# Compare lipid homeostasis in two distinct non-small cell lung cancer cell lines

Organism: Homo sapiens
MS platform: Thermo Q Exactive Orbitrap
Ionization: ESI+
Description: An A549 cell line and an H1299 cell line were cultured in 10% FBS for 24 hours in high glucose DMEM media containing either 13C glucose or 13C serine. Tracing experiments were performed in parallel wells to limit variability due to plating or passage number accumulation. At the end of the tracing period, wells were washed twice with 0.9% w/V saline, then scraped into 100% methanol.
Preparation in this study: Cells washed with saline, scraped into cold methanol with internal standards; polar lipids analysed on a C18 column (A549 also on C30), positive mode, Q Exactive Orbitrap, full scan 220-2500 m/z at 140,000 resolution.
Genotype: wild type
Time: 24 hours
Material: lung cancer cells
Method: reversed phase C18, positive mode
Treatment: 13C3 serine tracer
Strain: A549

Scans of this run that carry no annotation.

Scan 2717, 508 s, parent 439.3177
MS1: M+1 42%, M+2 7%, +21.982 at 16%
ProductMz = 439.3171 80.9476 357.1450 120.8531 194.1145 53.9597 188.1851 314.6892
Relative intensity = 100 9 5 4 4 4 4 4

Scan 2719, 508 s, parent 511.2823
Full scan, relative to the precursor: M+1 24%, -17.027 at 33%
ProductMz = 142.9384 89.0593 485.2162 499.3911 74.8755 62.9524
Relative intensity = 100 4 3 3 2 2

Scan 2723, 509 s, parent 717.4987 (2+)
ProductMz = 329.2413 384.3240 105.0697 372.3251 401.3498 184.0726 104.9925 247.9751 115.6340 574.8281 348.7784 103.8186 91.9916 86.2788 150.1073 162.0681 251.5891 111.9433 153.6702 251.2408 72.7474 101.1496 89.1411 60.2082 75.2363 71.4958
Relative intensity = 100 21 18 7 6 6 5 5 5 5 5 4 4 4 4 4 4 4 4 4 4 4 4 4 4 3

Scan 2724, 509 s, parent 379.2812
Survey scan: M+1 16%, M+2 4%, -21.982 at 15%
ProductMz = 379.2793 359.9479 333.4107 275.2324 235.0309
Relative intensity = 100 17 15 15 15

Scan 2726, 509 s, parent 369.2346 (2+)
ProductMz = 161.1323 147.1164 62.9817 95.0853 109.1010 135.1168 81.0697 123.1168 324.3266 175.1472 149.1322 83.0853 189.1633 133.1010 107.0854 111.1164 243.2106 93.0697 71.0854 121.1008 97.1009 119.0851 203.1785 69.0698 215.1792 57.0699 257.2253 205.1944 105.0696 247.2417 201.1632 233.2252 217.1935 151.1478 159.1175 259.2409
Relative intensity = 100 97 72 71 59 56 47 38 36 35 33 30 29 27 24 22 21 21 21 20 20 20 20 19 17 17 17 16 14 14 14 13 13 12 11 10

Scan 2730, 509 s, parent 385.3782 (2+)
ProductMz = 324.3253 385.3778 101.0594 111.0438 129.0544 57.0700 215.5516 388.6127 174.5136 87.8402 126.4032 77.4565 223.9206 83.6287 85.1013
Relative intensity = 100 4 3 2 2 2 1 1 1 1 1 1 1 1 1

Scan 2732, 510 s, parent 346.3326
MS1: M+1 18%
ProductMz = 346.3315 67.0541 272.2955 95.0857 121.1015 101.9115
Relative intensity = 100 18 18 17 16 14

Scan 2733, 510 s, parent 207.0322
ProductMz = 60.0557 207.0321 147.1170 109.1012 72.0848 95.0858 69.0700
Relative intensity = 100 71 51 38 32 32 29

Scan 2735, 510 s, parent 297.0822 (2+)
ProductMz = 299.0610 283.0299 281.0502 266.9986 91.0572 225.0425 73.0467 265.0185
Relative intensity = 100 20 10 4 4 3 2 2

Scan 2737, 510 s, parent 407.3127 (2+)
ProductMz = 346.3076 407.3118 173.0107 249.9006 321.3030 329.1034 129.2264 85.5908 214.7912 177.1904 123.5853 138.9726 51.2641 99.1762 58.9684 51.2436
Relative intensity = 100 93 16 12 12 11 11 10 10 10 9 9 9 9 9 8

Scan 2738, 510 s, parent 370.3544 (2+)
ProductMz = 370.3527 95.0855 148.1199 161.1321 109.1010 81.0698 147.1168 325.3317 133.1008 149.1319 150.1356 291.6330 135.1174 94.0726 129.7305 355.5163 62.9816 237.7743 183.9585 121.1012 114.7619 155.1793 88.7538 59.1364 210.7251 65.0555 145.6886 76.7836 129.7201 138.8874 60.3727 55.2490 55.2520
Relative intensity = 100 59 50 45 39 36 31 30 29 28 27 26 25 24 24 24 23 23 22 22 22 22 22 22 21 20 20 20 19 19 18 15 15

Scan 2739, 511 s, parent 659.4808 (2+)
ProductMz = 133.0856 177.1117 102.0673 187.1514 604.7108 1279.3716 367.2245 214.6849 279.4119 253.7229 447.0573 146.0949 102.1378 209.8230 112.0858
Relative intensity = 100 68 32 31 30 28 26 25 25 25 24 22 22 22 20
